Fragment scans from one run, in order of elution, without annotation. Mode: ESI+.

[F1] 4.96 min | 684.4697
# mz I(rel)
186.096 0.07
236.120 0.07
277.132 0.07
323.158 0.08
335.200 0.10
342.022 0.07
353.230 1.00
354.229 0.33
368.916 0.07
372.230 0.08
381.014 0.08
391.173 0.11
537.272 0.08
603.336 0.08

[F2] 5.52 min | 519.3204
# mz I(rel)
109.045 0.08
137.023 0.09
162.047 0.10
184.071 0.10
260.164 1.00
261.169 0.17
304.992 0.08
312.034 0.08
332.958 0.08
352.188 0.10
394.392 0.08
425.121 0.08
443.125 0.09
461.096 0.09

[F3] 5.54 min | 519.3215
# mz I(rel)
90.982 0.06
130.874 0.06
162.053 0.11
177.059 0.06
202.098 0.06
260.163 1.00
261.167 0.20
285.189 0.07
334.000 0.05
357.201 0.06
369.924 0.07
375.277 0.06
433.209 0.05
500.104 0.07

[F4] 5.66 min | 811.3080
# mz I(rel)
140.063 0.10
175.036 0.11
184.071 0.14
209.015 0.08
245.115 0.09
355.220 0.09
383.977 0.08
409.158 0.15
420.168 0.08
425.137 1.00
426.142 0.32
426.194 0.09
429.189 0.08
565.157 0.10

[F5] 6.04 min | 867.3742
# mz I(rel)
152.051 0.02
196.134 0.02
206.051 0.02
306.733 0.02
370.043 0.02
393.177 0.02
437.199 0.06
453.167 1.00
453.227 0.02
454.172 0.26
455.170 0.13
456.165 0.02
457.182 0.03
582.781 0.02

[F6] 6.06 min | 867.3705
# mz I(rel)
393.303 0.02
437.190 0.07
438.197 0.02
453.168 1.00
454.172 0.30
455.167 0.16

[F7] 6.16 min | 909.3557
# mz I(rel)
143.114 0.14
189.055 0.12
301.102 0.12
306.834 0.13
404.882 0.10
437.191 1.00
438.197 0.24
438.279 0.13
439.194 0.17
475.246 0.11
491.122 0.22
495.154 0.18
497.232 0.11
499.156 0.24

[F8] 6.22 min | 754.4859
# mz I(rel)
109.020 0.07
184.038 0.10
184.071 0.18
286.994 0.07
318.032 0.08
437.193 1.00
438.198 0.33
439.194 0.10
496.333 0.13
587.147 0.11
598.959 0.08
622.310 0.07
657.074 0.08
752.546 0.08

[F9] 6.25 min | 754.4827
# mz I(rel)
90.971 0.14
176.066 0.14
184.072 0.34
213.011 0.13
343.184 0.14
359.213 0.13
437.082 0.13
437.194 1.00
438.198 0.50
439.195 0.22
440.221 0.16
486.914 0.15
495.191 0.13
617.617 0.12

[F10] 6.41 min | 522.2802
# mz I(rel)
83.082 0.13
88.888 0.10
91.048 0.11
98.979 0.23
120.969 0.10
124.998 0.20
133.097 0.11
141.074 0.10
171.124 0.11
184.072 1.00
185.075 0.11
188.024 0.10
337.274 0.13
355.265 0.12

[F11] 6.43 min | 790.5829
# mz I(rel)
115.071 0.13
118.089 0.16
174.122 0.16
184.070 1.00
185.073 0.14
187.008 0.14
245.030 0.15
246.115 0.13
389.892 0.13
605.549 0.23
605.595 0.20
606.550 0.19
735.008 0.14
788.607 0.14

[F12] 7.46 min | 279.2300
# mz I(rel)
93.032 0.13
118.914 0.06
121.024 0.11
148.086 0.07
149.021 1.00
150.024 0.18
166.077 0.06
169.098 0.06
190.085 0.06
191.082 0.10
192.095 0.07
194.085 0.06
226.099 0.07
233.130 0.06

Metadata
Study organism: Homo sapiens
Mass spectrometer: maXis
Preparation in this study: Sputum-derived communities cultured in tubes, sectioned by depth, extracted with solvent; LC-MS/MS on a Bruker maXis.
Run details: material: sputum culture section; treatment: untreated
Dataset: 3D WinCF Tubes
Keywords: cystic fibrosis
